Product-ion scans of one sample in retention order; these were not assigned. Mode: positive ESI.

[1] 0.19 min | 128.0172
128.018 100
110.006 50
86.989 11
84.956 6
100.022 4
86.962 4
119.028 4
85.961 4
105.002 4
85.022 3
82.012 3
101.016 3
83.003 3
98.982 2

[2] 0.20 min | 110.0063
86.990 100
105.000 89
100.021 85
110.007 78
82.010 76
96.986 19
101.021 12
106.001 9
83.010 8
86.076 5
97.988 5
83.056 4
99.893 4
99.992 4

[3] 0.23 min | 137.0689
137.070 100
118.982 2
110.056 2
114.072 1
93.055 1

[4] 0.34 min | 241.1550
241.155 100
196.083 12
165.064 5
222.100 4
168.086 2
166.071 2
180.087 2
179.080 1
197.087 1
195.075 1
204.084 1
154.067 1
223.070 1
152.050 1

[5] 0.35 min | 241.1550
241.155 100
196.083 10
165.063 4
222.099 3
168.088 2
166.071 2
180.089 2
197.084 2
179.080 2
154.071 1
195.073 1
152.075 1

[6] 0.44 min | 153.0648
153.065 100
136.038 21

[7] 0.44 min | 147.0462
147.046 100
86.057 83
119.014 51
87.041 27
101.004 7
87.061 6
128.069 6
129.071 5

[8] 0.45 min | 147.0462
86.056 100
147.046 75
119.013 31
87.041 24
87.060 6
128.069 6

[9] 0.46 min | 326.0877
150.054 100
326.088 77
151.056 10
164.072 5
147.046 4

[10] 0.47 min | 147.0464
147.046 100
86.057 70
119.015 48
87.041 36
101.002 7
128.068 5
120.017 3

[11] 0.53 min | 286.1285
286.128 100
209.043 52
153.040 22
227.054 16
85.024 15
210.047 8
125.021 8
133.048 7
144.102 4
211.103 3
115.035 3
228.059 2

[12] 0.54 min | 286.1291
286.129 100
209.044 41
153.040 33
85.025 14
227.056 10
133.046 9
210.048 9
125.019 7
152.070 4
228.061 4
115.036 4
144.107 3
154.048 3
87.041 2
75.021 2

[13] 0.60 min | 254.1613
254.161 100
195.113 45
196.116 10
237.134 6
194.125 4
212.136 2
125.070 2
152.073 2

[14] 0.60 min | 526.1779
199.081 100
152.070 64
171.087 37
337.102 10
329.110 8
350.096 7
200.086 7
167.059 7
132.039 6
153.069 6
198.052 6
156.065 5
137.060 5
199.044 4
248.013 4

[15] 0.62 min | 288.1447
288.144 100
229.072 24
85.025 11
127.036 7
269.974 7
242.099 5
197.128 4
86.029 3
109.024 3
200.019 3
114.060 3
190.030 3
199.006 3
243.048 2
135.041 2
177.078 2
207.063 2
100.110 2
150.054 2
120.077 2
153.067 2
169.137 2

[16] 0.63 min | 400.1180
152.070 100
232.029 37
167.055 36
247.130 9
249.054 7
168.059 5
153.071 4
233.031 4

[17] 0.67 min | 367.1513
367.151 100
230.081 71
247.109 46
332.113 23
229.100 22
349.141 20
350.126 19
202.085 14
314.106 14
184.078 12
144.077 11
331.131 11
276.123 11
156.080 10
212.070 10
248.110 9
188.070 9
271.109 9
333.113 8
294.135 7
296.096 7
130.065 7

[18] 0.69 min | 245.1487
132.065 100
245.150 94
86.093 32
133.068 13
228.082 7
166.088 7
143.117 5
229.120 5
181.094 5
159.980 5
152.045 4

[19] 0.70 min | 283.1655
151.061 100
283.165 49
100.073 30
169.138 24
152.065 13
137.044 12
170.138 10
149.136 6
266.145 6
138.038 5
238.117 5
266.055 5
184.096 4
222.124 4
101.057 4

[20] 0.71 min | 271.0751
182.026 100
140.015 68
271.075 57
208.042 47
225.069 24
254.049 19
166.031 11
183.028 10
209.045 8
141.018 5

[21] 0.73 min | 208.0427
208.044 100
166.031 80
164.160 11
133.048 11
201.939 8
182.079 8
193.010 7
126.004 7
147.026 6
125.058 6
149.006 6
191.124 5
189.050 4
189.007 4

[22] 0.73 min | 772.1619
271.075 100
293.055 13
272.080 13
182.025 8
254.050 6
541.145 5
225.069 4

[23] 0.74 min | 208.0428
208.041 100
166.028 26
97.064 17
167.018 13
104.013 10
127.080 9
165.913 8
161.069 8
198.061 7
96.040 7
164.104 6

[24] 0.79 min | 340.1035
164.069 100
340.104 75
165.075 11
182.077 9
146.059 9
166.055 8
326.071 7
197.007 6
182.118 5
185.008 5
129.055 5
294.127 5
225.029 5
149.034 5
176.986 5
194.996 4
338.126 4
171.016 4
294.044 4

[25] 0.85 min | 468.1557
191.082 100
235.069 35
208.109 32
163.084 17
148.067 16
254.078 16
236.084 16
293.063 15
297.054 14
252.103 13
192.086 13
209.108 13
288.083 10
219.079 9
233.092 9
367.184 9
369.019 9
193.042 8
246.965 8
391.088 8
466.217 8
287.082 7

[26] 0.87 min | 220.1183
220.118 100
90.052 45
202.108 40
184.097 18
98.022 5
160.094 5
124.077 3
116.024 3
142.077 3
213.977 3
155.074 3
156.010 3
167.099 3
194.046 2
154.937 2
194.096 2
142.093 2
162.025 2
113.054 2
156.108 2
203.112 2

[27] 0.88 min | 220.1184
220.118 100
202.107 25
90.053 21
184.097 19
203.112 3
116.033 3
103.071 2
124.075 2
185.099 2
87.078 2
142.087 2
160.093 1
174.113 1
113.059 1

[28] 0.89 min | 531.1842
204.087 100
186.075 48
126.055 25
138.052 20
144.061 19
187.077 14
168.068 14
127.054 7
315.056 6
139.066 5
407.117 5
205.090 5
258.068 4

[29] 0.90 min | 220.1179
220.118 100
90.052 23
202.107 23
184.095 11
116.031 5
124.073 2
142.085 2
103.075 1
98.015 1
85.061 1
160.093 1
166.080 1
154.932 1

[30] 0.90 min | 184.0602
184.058 100
125.021 80
159.970 23
166.054 21
182.055 8
173.055 7
108.041 7
124.075 7
153.971 6
177.976 6
124.046 6
97.957 6
126.946 6
139.070 6
153.057 6
167.032 6
169.072 6
181.017 6
110.072 5
131.972 5
89.933 5
173.006 4

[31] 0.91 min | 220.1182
220.119 100
202.108 28
90.052 21
184.095 11
116.034 5
203.113 2
124.074 2
103.074 2
87.078 2
198.109 1
118.090 1

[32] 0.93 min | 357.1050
181.070 100
223.083 22
357.106 20
182.075 15
247.082 12
339.098 10

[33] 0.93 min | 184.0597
125.020 100
184.060 75
159.969 29
166.048 17
126.026 15
127.047 11
161.963 9
137.072 8
165.061 8
179.983 8
129.952 8
167.118 8
139.138 7
170.080 7
105.931 6
160.051 6
172.995 6
177.976 6
121.097 5

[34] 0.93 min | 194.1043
194.105 100
92.013 11
121.028 11
154.938 7
188.972 7
176.075 6
120.035 4

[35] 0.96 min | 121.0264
121.026 100
92.046 12
93.049 6
115.003 3

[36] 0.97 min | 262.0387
182.081 100
262.038 44
108.041 11
183.085 11
140.068 8
167.058 4

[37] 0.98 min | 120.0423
120.042 100
92.048 9

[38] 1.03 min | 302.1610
302.162 100
129.051 48
197.081 15
225.069 7
204.064 6
113.061 5
182.075 5
141.053 5
243.093 5
144.099 5
85.029 4
101.019 3
113.040 3
243.022 3
250.929 3
284.137 3
141.017 2
183.132 2
300.159 2
122.055 2
153.067 2
229.101 2

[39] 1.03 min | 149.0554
149.059 100
124.029 11
115.081 10
137.031 10
103.045 8
99.005 7
132.002 7
108.986 6

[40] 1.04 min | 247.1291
247.131 100
201.123 70
132.098 22
86.095 16
137.057 8
202.127 6
149.039 5
127.058 5
170.055 5
169.058 5
212.071 4
184.083 4
99.051 4
227.742 3
164.937 3
212.092 3
223.000 3
183.083 3
99.040 3
128.102 3
133.096 3
173.072 3

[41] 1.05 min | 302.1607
302.160 100
129.053 65
243.089 13
197.079 10
85.026 9
225.079 8
159.025 8
113.059 5
141.021 5
144.099 5
233.050 4
125.070 4
198.078 4
139.046 4
122.020 3
127.034 3
205.022 3
255.107 3
131.034 3

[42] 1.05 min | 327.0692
151.036 100
327.072 97
152.068 30
152.038 21
199.018 18
200.012 16
194.108 14
169.044 13
285.017 7
270.983 7
265.072 7
172.951 6
304.017 6
153.043 6
182.015 5
194.082 5
274.087 5
301.901 5
263.934 4

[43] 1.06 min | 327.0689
327.072 100
151.035 99
194.105 12
170.057 11
114.060 10
217.028 9
325.284 9
134.061 8
169.080 8
256.997 7
141.007 7
152.036 7
169.061 6
213.940 6
147.074 5
178.038 5
192.052 5
221.043 5
265.142 5
193.102 5

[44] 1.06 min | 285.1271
285.128 100
170.137 25
100.072 22
169.134 19
238.054 8
164.926 8
269.154 7
225.125 6
169.036 6
226.138 5
222.099 5
274.925 5
126.050 5
204.063 5
264.914 5
101.077 4
130.084 4
267.146 4
205.042 4
258.064 4
127.105 3

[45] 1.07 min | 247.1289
201.123 100
247.129 74
132.101 38
86.093 33
229.119 10
155.118 10
202.128 7
87.099 7
164.036 6
227.998 6
209.063 5
234.067 5
192.021 4
110.988 4

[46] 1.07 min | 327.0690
327.072 100
151.036 67
194.103 29
152.038 15
199.024 14
180.068 11
134.052 10
135.058 10
138.057 9
298.123 9
114.061 9
224.135 9
283.946 9
292.078 8
169.049 8
265.980 8
153.036 8
199.059 8
268.929 8
311.097 8
226.908 7
229.031 7

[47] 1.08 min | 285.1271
285.127 100
169.134 94
100.073 22
170.139 13
238.053 10
84.041 9
205.054 9
194.085 9
274.922 8
101.066 8
267.105 8
140.073 7
242.995 7
270.954 7
136.069 7
268.098 7
283.195 7
162.023 7
225.992 7
283.032 7
123.077 6
224.913 6

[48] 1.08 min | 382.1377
136.060 100
382.140 33
137.064 19
129.051 9
357.063 4
161.064 4

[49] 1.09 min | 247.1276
247.131 100
132.100 63
201.122 60
86.093 24
155.116 15
202.123 13
171.070 10
202.089 9
133.105 8
150.982 7
183.108 6
208.069 6
198.984 6
212.090 6
229.117 6
116.070 5
189.074 5
201.219 5
139.034 5
184.096 5
229.184 4
240.931 4

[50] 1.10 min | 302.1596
302.161 100
129.053 10
197.081 5
243.084 4
85.027 4
244.089 3
113.058 3
225.075 3
144.098 3
220.068 2
181.091 1
204.058 1
127.072 1
101.061 1
151.084 1
243.056 1
225.105 1
142.056 1
162.053 1
224.059 1
300.126 1
198.086 1

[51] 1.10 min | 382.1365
136.060 100
382.135 32
119.035 11
229.070 7
137.062 6
204.159 6
183.060 5
341.012 5
189.072 5
211.064 5
161.059 5
238.028 5
109.104 4
169.123 4
204.992 4

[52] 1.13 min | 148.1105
148.112 100
130.033 10
137.042 8
111.042 7
129.054 7
101.056 6
97.989 5

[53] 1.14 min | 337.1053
337.105 100
335.198 13
143.016 6
233.035 5
198.131 4
192.042 4
335.162 4
113.133 3
151.067 3
256.043 3
163.041 3
130.047 3
144.021 3
232.950 3
291.091 3
308.087 3
266.029 3
225.015 2
161.205 2
161.967 2
162.028 2
102.057 2

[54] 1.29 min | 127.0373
127.037 100
99.041 41
84.958 9
99.019 4
98.058 2
110.008 2

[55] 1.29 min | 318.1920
318.192 100
211.104 16
316.179 14
259.126 11
115.078 11
141.105 10
127.067 9
227.076 9
275.077 8
184.075 7
149.053 6
281.115 6
145.099 6
241.101 6
316.127 6
232.979 5
250.063 5
277.033 5
130.045 5
157.090 5

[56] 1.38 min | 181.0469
181.046 100
159.968 18
155.106 12
115.071 8
141.958 6
163.061 5

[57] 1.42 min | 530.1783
205.096 100
188.070 93
206.101 13
248.101 7
189.078 6
484.051 5
188.103 5
126.045 5
130.047 5
151.088 5
352.032 4
371.067 4

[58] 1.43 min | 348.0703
348.071 100
172.037 87
199.027 9
132.044 6
174.064 6
113.998 5
173.075 5
105.028 5
154.085 5
247.923 5
257.121 5
197.234 5
318.029 5
151.039 4
154.048 4
222.117 4
300.985 4
322.996 4
171.078 4
263.013 4
173.049 4
189.089 4

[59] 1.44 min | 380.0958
197.067 100
204.063 86
380.100 33
315.001 15
370.026 10
187.072 9
363.942 9
297.987 8
242.008 7
271.937 6
197.024 6
265.143 6
144.073 5
182.081 5
250.100 5
282.982 5
378.125 5

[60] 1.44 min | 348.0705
348.069 100
172.035 69
173.042 15
283.137 7
199.019 6
327.987 6
277.023 5
335.066 5
144.083 4
107.068 4
282.141 4
151.090 4
167.079 4
217.098 4
219.967 4
99.113 4
231.986 4
304.070 4
244.989 4
257.147 4
309.116 4
131.972 4

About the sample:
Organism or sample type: Homo sapiens
Acquired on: maXis
Clinical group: healthy
Material: urine
Title: DrugMetabolism
Keywords: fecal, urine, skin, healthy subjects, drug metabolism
